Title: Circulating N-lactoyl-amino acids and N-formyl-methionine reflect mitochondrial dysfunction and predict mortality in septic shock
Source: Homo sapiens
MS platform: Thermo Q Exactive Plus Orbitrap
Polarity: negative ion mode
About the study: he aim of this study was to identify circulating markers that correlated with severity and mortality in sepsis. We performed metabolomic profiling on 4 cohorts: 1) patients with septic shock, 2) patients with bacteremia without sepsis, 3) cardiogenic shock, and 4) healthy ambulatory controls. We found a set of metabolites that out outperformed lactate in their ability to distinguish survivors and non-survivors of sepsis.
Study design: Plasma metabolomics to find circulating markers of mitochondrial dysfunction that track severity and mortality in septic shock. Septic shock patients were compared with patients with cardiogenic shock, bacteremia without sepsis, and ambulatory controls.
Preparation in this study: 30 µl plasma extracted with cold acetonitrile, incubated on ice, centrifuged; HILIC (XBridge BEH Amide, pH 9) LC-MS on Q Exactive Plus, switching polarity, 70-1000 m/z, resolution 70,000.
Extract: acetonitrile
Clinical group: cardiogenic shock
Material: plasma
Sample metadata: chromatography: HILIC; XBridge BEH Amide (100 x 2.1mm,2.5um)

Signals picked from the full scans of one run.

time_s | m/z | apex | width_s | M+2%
195 | 148.040 | 1.7e5 | 30 | -
195 | 257.078 | 1.5e5 | 8 | -
195 | 168.858 | 1.3e5 | 12 | -
195 | 302.066 | 1.2e5 | 8 | -
195 | 303.109 | 1.2e5 | 15 | -
195 | 219.037 | 1.2e5 | 13 | -
195 | 324.762 | 1.1e5 | 12 | -
195 | 344.730 | 1.1e5 | 8 | -
195 | 552.130 | 1.1e5 | 18 | -
195 | 224.819 | 1.0e5 | 10 | -
195 | 171.043 | 1.0e5 | 12 | -
195 | 329.152 | 1.0e5 | 12 | -
195 | 279.064 | 9.4e4 | 9 | -
195 | 384.719 | 9.2e4 | 9 | -
195 | 179.019 | 8.9e4 | 15 | -
195 | 623.344 | 8.1e4 | 10 | -
195 | 315.164 | 8.1e4 | 5 | -
195 | 197.032 | 7.9e4 | 12 | -
195 | 412.055 | 7.8e4 | 13 | -
195 | 83.014 | 7.3e4 | 10 | -
195 | 200.986 | 6.3e4 | 15 | -
195 | 204.066 | 6.1e4 | 13 | -
195 | 173.829 | 5.9e4 | 14 | -
195 | 262.060 | 5.8e4 | 8 | -
195 | 366.205 | 5.7e4 | 8 | -
195 | 239.086 | 5.5e4 | 8 | -
195 | 82.030 | 5.5e4 | 6 | -
195 | 349.051 | 4.7e4 | 9 | -
195 | 182.045 | 4.6e4 | 11 | -
195 | 373.102 | 4.3e4 | 15 | -
196 | 250.093 | 8.9e5 | 8 | -
196 | 113.049 | 6.8e5 | 9 | -
196 | 71.014 | 6.1e5 | 15 | -
196 | 98.967 | 5.6e5 | 6 | -
196 | 270.798 | 5.5e5 | 10 | -
196 | 210.842 | 5.4e5 | 12 | -
196 | 243.074 | 3.9e5 | 8 | -
196 | 160.842 | 3.8e5 | 31 | -
196 | 110.899 | 3.6e5 | 16 | -
196 | 162.839 | 3.6e5 | 40 | -
196 | 212.839 | 2.7e5 | 12 | -
196 | 142.015 | 2.3e5 | 12 | -
196 | 243.081 | 1.9e5 | 9 | -
196 | 328.757 | 1.8e5 | 12 | -
196 | 77.040 | 1.8e5 | 12 | -
196 | 299.090 | 1.7e5 | 9 | -
196 | 125.900 | 1.7e5 | 12 | -
196 | 286.772 | 1.5e5 | 13 | -
196 | 107.050 | 1.5e5 | 30 | -
196 | 132.045 | 1.3e5 | 9 | -
196 | 306.000 | 1.3e5 | 7 | -
196 | 488.193 | 1.3e5 | 9 | -
196 | 374.082 | 1.2e5 | 14 | -
196 | 275.036 | 1.1e5 | 15 | -
196 | 173.057 | 1.0e5 | 15 | -
196 | 291.075 | 9.8e4 | 8 | -
196 | 239.040 | 9.8e4 | 10 | -
196 | 228.813 | 9.3e4 | 10 | -
196 | 263.084 | 9.3e4 | 5 | -
196 | 130.957 | 9.1e4 | 49 | -
196 | 330.754 | 8.0e4 | 8 | -
196 | 243.028 | 7.9e4 | 10 | -
196 | 279.099 | 7.7e4 | 9 | -
196 | 173.039 | 7.5e4 | 29 | -
196 | 122.033 | 7.1e4 | 15 | -
196 | 199.007 | 7.0e4 | 12 | -
196 | 342.078 | 6.5e4 | 13 | -
196 | 199.002 | 6.0e4 | 14 | -
196 | 182.032 | 6.0e4 | 12 | -
196 | 292.071 | 5.8e4 | 7 | -
196 | 176.961 | 5.6e4 | 24 | -
197 | 193.062 | 1.1e6 | 12 | -
197 | 108.902 | 5.0e5 | 18 | -
197 | 149.025 | 2.0e5 | 9 | -
197 | 347.054 | 1.9e5 | 7 | -
197 | 178.132 | 1.7e5 | 13 | -
197 | 172.098 | 1.3e5 | 14 | -
197 | 166.860 | 1.1e5 | 13 | -
197 | 343.995 | 1.1e5 | 12 | -
197 | 118.023 | 9.7e4 | 13 | -
197 | 257.043 | 9.5e4 | 14 | -
197 | 181.132 | 9.1e4 | 12 | -
197 | 134.047 | 8.7e4 | 23 | -
197 | 186.077 | 8.4e4 | 10 | -
197 | 398.104 | 8.4e4 | 13 | -
197 | 433.236 | 7.6e4 | 18 | -
197 | 151.022 | 7.1e4 | 7 | -
197 | 140.047 | 6.3e4 | 33 | -
197 | 444.674 | 6.1e4 | 6 | -
197 | 385.151 | 5.3e4 | 22 | -
197 | 387.166 | 4.6e4 | 14 | -
198 | 263.063 | 8.0e5 | 13 | -
198 | 132.868 | 5.1e5 | 38 | -
198 | 304.003 | 3.3e5 | 8 | -
198 | 261.087 | 3.0e5 | 7 | -
198 | 265.060 | 2.9e5 | 13 | -
198 | 180.067 | 2.4e5 | 10 | -
198 | 410.058 | 1.4e5 | 14 | -
198 | 234.036 | 1.3e5 | 6 | -
198 | 182.082 | 1.3e5 | 7 | -
198 | 208.061 | 1.2e5 | 14 | -
198 | 225.065 | 1.1e5 | 8 | -
198 | 271.041 | 1.1e5 | 13 | -
198 | 346.041 | 8.7e4 | 5 | -
198 | 277.096 | 6.7e4 | 14 | -
198 | 230.013 | 6.0e4 | 14 | -
198 | 250.982 | 4.8e4 | 12 | -
200 | 197.046 | 9.1e5 | 12 | -
200 | 121.029 | 8.2e5 | 18 | -
200 | 190.054 | 7.5e5 | 14 | -
200 | 135.045 | 6.9e5 | 12 | -
200 | 198.059 | 6.0e5 | 8 | -
200 | 163.040 | 5.9e5 | 13 | -
200 | 220.061 | 3.3e5 | 11 | -
200 | 249.088 | 3.2e5 | 14 | -
200 | 311.078 | 2.9e5 | 14 | -
200 | 134.865 | 2.6e5 | 41 | -
200 | 134.037 | 2.3e5 | 12 | -
200 | 188.093 | 2.1e5 | 15 | -
200 | 167.002 | 2.0e5 | 19 | -
200 | 313.120 | 2.0e5 | 13 | -
200 | 158.939 | 2.0e5 | 15 | -
200 | 214.997 | 1.9e5 | 14 | -
200 | 439.161 | 1.8e5 | 13 | -
200 | 258.992 | 1.8e5 | 15 | -
200 | 257.176 | 1.7e5 | 12 | -
200 | 119.050 | 1.7e5 | 10 | -
200 | 245.013 | 1.5e5 | 18 | -
200 | 204.030 | 1.5e5 | 14 | -
200 | 184.005 | 1.0e5 | 6 | -
200 | 273.008 | 1.0e5 | 12 | -
200 | 166.984 | 9.8e4 | 26 | -
200 | 162.023 | 9.5e4 | 15 | -
200 | 277.089 | 9.2e4 | 8 | -
200 | 238.109 | 9.1e4 | 18 | -
200 | 319.057 | 9.1e4 | 9 | -
200 | 175.001 | 8.6e4 | 14 | -
200 | 249.034 | 7.7e4 | 6 | -
200 | 261.008 | 7.3e4 | 14 | -
200 | 93.002 | 6.7e4 | 9 | -
200 | 285.011 | 6.6e4 | 5 | -
200 | 240.028 | 6.5e4 | 13 | -
200 | 397.131 | 4.6e4 | 5 | -
200 | 118.969 | 4.2e4 | 17 | -
201 | 528.264 | 7.9e5 | 11 | -
201 | 200.034 | 5.2e5 | 8 | -
201 | 220.971 | 4.2e5 | 14 | -
201 | 347.038 | 3.3e5 | 8 | -
201 | 168.832 | 2.7e5 | 13 | -
201 | 202.032 | 1.9e5 | 7 | -
201 | 222.968 | 1.7e5 | 15 | -
201 | 136.863 | 1.4e5 | 46 | -
201 | 174.964 | 1.3e5 | 43 | -
201 | 386.065 | 1.1e5 | 19 | -
201 | 125.024 | 8.9e4 | 8 | -
201 | 216.993 | 6.5e4 | 7 | -
201 | 411.203 | 5.9e4 | 8 | -
201 | 87.020 | 5.7e4 | 27 | -
201 | 90.010 | 5.6e4 | 23 | -
202 | 208.935 | 5.4e5 | 11 | -
202 | 346.092 | 2.7e5 | 8 | 30
202 | 210.932 | 2.1e5 | 12 | -
202 | 367.055 | 1.9e5 | 8 | -
202 | 159.845 | 7.9e4 | 14 | -
202 | 313.070 | 7.4e4 | 8 | -
202 | 369.052 | 5.7e4 | 6 | -
202 | 287.044 | 5.2e4 | 10 | -
203 | 330.919 | 2.9e5 | 18 | -
203 | 252.942 | 2.8e5 | 24 | -
203 | 185.022 | 2.4e5 | 13 | -
203 | 310.116 | 2.0e5 | 11 | -
203 | 282.052 | 1.3e5 | 8 | -
203 | 254.939 | 1.1e5 | 20 | -
203 | 172.958 | 7.0e4 | 17 | -
203 | 329.923 | 6.4e4 | 14 | -
203 | 331.078 | 5.7e4 | 7 | -
203 | 70.265 | 4.6e4 | 6 | -
203 | 246.113 | 4.5e4 | 7 | -
203 | 278.975 | 4.3e4 | 15 | -
204 | 162.042 | 9.9e4 | 11 | -
204 | 385.028 | 9.1e4 | 7 | -
204 | 313.908 | 4.1e4 | 11 | -
206 | 245.078 | 8.9e5 | 8 | -
206 | 276.055 | 1.8e5 | 10 | -
206 | 583.257 | 1.2e5 | 8 | -
206 | 337.168 | 9.2e4 | 12 | -
206 | 314.906 | 4.4e4 | 18 | -
207 | 193.013 | 7.0e5 | 8 | 33
207 | 140.010 | 6.7e4 | 10 | -
207 | 253.019 | 5.0e4 | 13 | -
207 | 271.059 | 4.7e4 | 8 | -
207 | 232.925 | 4.5e4 | 15 | -
207 | 330.125 | 4.3e4 | 6 | -
207 | 477.214 | 3.8e4 | 7 | -
207 | 158.119 | 3.7e4 | 5 | -
207 | 171.139 | 3.6e4 | 16 | -
208 | 114.031 | 8.4e5 | 8 | -
208 | 97.005 | 5.0e5 | 8 | -
208 | 248.024 | 2.2e5 | 11 | -
208 | 137.036 | 2.1e5 | 17 | -
208 | 158.034 | 1.2e5 | 8 | -
208 | 257.925 | 5.1e4 | 16 | -
208 | 357.079 | 3.9e4 | 12 | -
209 | 257.078 | 1.8e5 | 10 | -
210 | 151.040 | 3.7e5 | 27 | -
210 | 293.055 | 2.4e5 | 10 | -
210 | 258.921 | 2.0e5 | 20 | -
210 | 295.052 | 7.5e4 | 10 | -
210 | 276.932 | 6.4e4 | 18 | -
210 | 251.945 | 5.7e4 | 18 | -
210 | 498.991 | 4.2e4 | 12 | -
210 | 331.684 | 4.1e4 | 7 | -
210 | 259.921 | 3.7e4 | 15 | -
212 | 619.289 | 9.5e5 | 5 | 8
212 | 198.954 | 6.3e5 | 20 | -
212 | 597.305 | 1.9e5 | 6 | -
212 | 599.321 | 1.6e5 | 6 | -
212 | 581.241 | 1.5e5 | 6 | -
212 | 355.082 | 1.1e5 | 16 | -
212 | 838.006 | 7.9e4 | 17 | -
212 | 411.108 | 7.8e4 | 7 | -
212 | 99.926 | 7.2e4 | 22 | -
212 | 234.931 | 7.1e4 | 18 | -
212 | 199.954 | 7.0e4 | 17 | -
212 | 318.675 | 4.0e4 | 5 | -
213 | 215.015 | 7.5e5 | 9 | 38
213 | 197.958 | 1.3e5 | 26 | -
213 | 239.060 | 4.7e4 | 6 | -
213 | 188.035 | 4.2e4 | 10 | -
213 | 296.100 | 4.0e4 | 6 | -
214 | 595.289 | 4.1e5 | 6 | -
214 | 332.077 | 9.0e4 | 9 | -
214 | 311.668 | 5.5e4 | 5 | -
214 | 515.286 | 5.3e4 | 4 | -
214 | 587.288 | 4.7e4 | 6 | -
214 | 200.951 | 4.4e4 | 16 | -
215 | 262.621 | 6.2e5 | 5 | -
215 | 526.248 | 1.7e5 | 6 | -
215 | 324.676 | 9.2e4 | 10 | -
215 | 445.208 | 4.2e4 | 5 | -
215 | 152.058 | 3.7e4 | 5 | -
216 | 72.943 | 8.2e5 | 18 | -
216 | 70.946 | 8.0e5 | 24 | -
216 | 462.177 | 6.4e5 | 6 | -
216 | 116.035 | 6.2e5 | 6 | -
216 | 180.053 | 4.1e5 | 8 | -
216 | 195.976 | 2.5e5 | 23 | -
216 | 264.626 | 2.5e5 | 5 | -
216 | 357.097 | 2.1e5 | 8 | -
216 | 193.979 | 2.0e5 | 25 | -
216 | 156.067 | 1.5e5 | 17 | -
216 | 304.660 | 1.3e5 | 9 | -
216 | 550.246 | 9.0e4 | 8 | -
216 | 106.923 | 7.7e4 | 19 | -
216 | 217.062 | 7.5e4 | 13 | -
216 | 297.243 | 5.4e4 | 10 | -
216 | 477.187 | 5.2e4 | 7 | -
216 | 288.094 | 5.0e4 | 5 | -
216 | 837.006 | 4.6e4 | 7 | -
216 | 499.656 | 4.3e4 | 13 | -
216 | 144.057 | 3.9e4 | 5 | -
216 | 216.030 | 3.5e4 | 5 | -
218 | 167.035 | 7.1e5 | 8 | -
218 | 140.976 | 5.1e5 | 23 | -
218 | 142.973 | 5.0e5 | 20 | -
218 | 87.973 | 4.3e5 | 24 | -
218 | 350.088 | 3.8e5 | 6 | -
218 | 144.970 | 1.9e5 | 20 | -
218 | 252.088 | 1.6e5 | 8 | -
218 | 323.668 | 1.3e5 | 10 | -
218 | 281.616 | 9.1e4 | 6 | -
218 | 171.066 | 5.6e4 | 11 | -
218 | 110.917 | 3.5e4 | 7 | -
219 | 128.035 | 9.2e5 | 5 | -
219 | 89.970 | 2.7e5 | 23 | -
219 | 123.949 | 1.8e5 | 18 | -
219 | 125.946 | 1.3e5 | 22 | -
219 | 269.212 | 1.2e5 | 17 | -
219 | 108.920 | 7.0e4 | 25 | -
219 | 355.984 | 5.2e4 | 6 | -
219 | 329.483 | 5.2e4 | 12 | -
219 | 218.941 | 3.9e4 | 16 | -
220 | 105.019 | 3.6e5 | 9 | -
220 | 611.380 | 3.5e5 | 9 | -
220 | 245.093 | 3.3e5 | 5 | -
220 | 126.031 | 3.3e5 | 12 | -
220 | 219.114 | 3.0e5 | 5 | -
220 | 302.114 | 3.0e5 | 3 | -
220 | 242.997 | 2.7e5 | 7 | -
220 | 261.008 | 2.3e5 | 6 | -
220 | 317.667 | 1.6e5 | 12 | -
220 | 112.015 | 1.6e5 | 9 | -
220 | 197.973 | 1.5e5 | 25 | -
220 | 168.030 | 1.5e5 | 5 | -
220 | 296.616 | 1.4e5 | 4 | -
220 | 291.210 | 1.1e5 | 5 | -
220 | 138.056 | 1.0e5 | 9 | -
220 | 120.049 | 9.9e4 | 6 | -
220 | 354.986 | 8.7e4 | 6 | -
220 | 196.843 | 7.6e4 | 8 | -
220 | 837.339 | 7.4e4 | 8 | -
220 | 253.218 | 6.1e4 | 13 | -
221 | 78.986 | 1.1e6 | 4 | -
221 | 273.007 | 9.2e5 | 5 | -
221 | 116.035 | 9.2e5 | 6 | -
221 | 336.160 | 8.8e5 | 5 | -
221 | 222.077 | 8.5e5 | 5 | -
221 | 196.028 | 8.1e5 | 5 | -
221 | 144.067 | 8.0e5 | 6 | -
221 | 158.082 | 7.3e5 | 5 | -
221 | 257.176 | 5.7e5 | 5 | -
221 | 337.168 | 5.7e5 | 6 | -
221 | 112.999 | 5.1e5 | 9 | -
221 | 131.035 | 5.1e5 | 18 | -
221 | 180.012 | 4.4e5 | 5 | -
221 | 217.035 | 4.2e5 | 5 | -
221 | 112.986 | 3.7e5 | 9 | -
221 | 173.082 | 3.6e5 | 6 | -
221 | 335.152 | 3.6e5 | 5 | -
221 | 138.002 | 3.5e5 | 5 | -
221 | 119.045 | 3.3e5 | 12 | -
221 | 367.034 | 3.3e5 | 5 | -
221 | 159.066 | 3.0e5 | 8 | -
221 | 347.047 | 3.0e5 | 5 | -
221 | 130.051 | 3.0e5 | 11 | -
221 | 187.098 | 2.8e5 | 8 | -
221 | 172.062 | 2.7e5 | 6 | -
221 | 359.135 | 2.3e5 | 13 | -
221 | 248.096 | 2.2e5 | 7 | -
221 | 108.030 | 2.1e5 | 8 | -
221 | 317.114 | 2.0e5 | 4 | -
221 | 130.023 | 2.0e5 | 5 | -
221 | 127.015 | 1.9e5 | 12 | -
221 | 303.652 | 1.8e5 | 13 | -
221 | 208.062 | 1.5e5 | 11 | -
221 | 163.007 | 1.5e5 | 12 | -
221 | 349.044 | 1.4e5 | 7 | -
221 | 314.644 | 1.2e5 | 9 | -
221 | 123.048 | 1.1e5 | 9 | -
221 | 201.113 | 1.1e5 | 7 | -
221 | 157.051 | 1.1e5 | 5 | -
221 | 88.041 | 1.1e5 | 18 | -
221 | 157.062 | 9.4e4 | 12 | -
221 | 91.051 | 8.3e4 | 24 | -
221 | 185.082 | 7.2e4 | 12 | -
221 | 115.006 | 7.1e4 | 8 | -
221 | 156.030 | 6.9e4 | 9 | -
221 | 133.061 | 6.3e4 | 7 | -
222 | 79.957 | 1.0e6 | 5 | -
222 | 159.030 | 9.9e5 | 5 | -
222 | 249.044 | 9.4e5 | 4 | -
222 | 145.014 | 9.4e5 | 5 | -
222 | 105.053 | 9.1e5 | 5 | -
222 | 93.997 | 9.1e5 | 4 | -
222 | 275.094 | 7.5e5 | 6 | -
222 | 129.056 | 7.4e5 | 21 | -
222 | 255.160 | 6.9e5 | 5 | -
222 | 139.985 | 5.9e5 | 11 | -
222 | 106.981 | 5.6e5 | 7 | -
222 | 88.004 | 5.5e5 | 12 | -
222 | 188.093 | 5.5e5 | 5 | -
222 | 125.991 | 5.0e5 | 7 | -
222 | 234.081 | 5.0e5 | 6 | -
222 | 85.030 | 4.6e5 | 6 | -
222 | 129.036 | 4.4e5 | 5 | -
222 | 182.950 | 4.2e5 | 9 | -
222 | 283.264 | 3.8e5 | 15 | -
222 | 189.004 | 3.6e5 | 6 | -
222 | 139.017 | 3.0e5 | 6 | -
222 | 302.644 | 2.8e5 | 6 | -
222 | 143.035 | 2.7e5 | 6 | -
222 | 207.014 | 2.7e5 | 13 | -
222 | 99.045 | 2.6e5 | 6 | -
222 | 281.249 | 2.5e5 | 17 | -
222 | 278.113 | 2.5e5 | 4 | -
222 | 309.055 | 2.5e5 | 5 | -
222 | 389.103 | 2.4e5 | 4 | -
222 | 186.113 | 2.3e5 | 4 | -
222 | 279.233 | 2.3e5 | 14 | -
222 | 481.245 | 2.3e5 | 5 | -
222 | 72.993 | 2.2e5 | 17 | -
222 | 312.628 | 2.1e5 | 6 | -
222 | 137.001 | 2.0e5 | 4 | -
222 | 134.013 | 1.7e5 | 9 | -
222 | 184.947 | 1.5e5 | 4 | -
222 | 251.021 | 1.4e5 | 6 | -
222 | 177.023 | 1.4e5 | 17 | -
222 | 181.017 | 1.3e5 | 6 | -
222 | 274.098 | 1.3e5 | 5 | -
222 | 310.660 | 1.3e5 | 11 | -
222 | 92.975 | 1.3e5 | 25 | -
222 | 84.009 | 1.2e5 | 13 | -
222 | 326.088 | 1.2e5 | 8 | -
222 | 347.171 | 1.1e5 | 11 | -
222 | 171.103 | 1.1e5 | 29 | -
222 | 297.028 | 9.0e4 | 5 | -
222 | 152.035 | 8.5e4 | 5 | -
222 | 98.036 | 8.4e4 | 7 | -
222 | 361.151 | 8.3e4 | 7 | -
222 | 411.203 | 8.0e4 | 8 | -
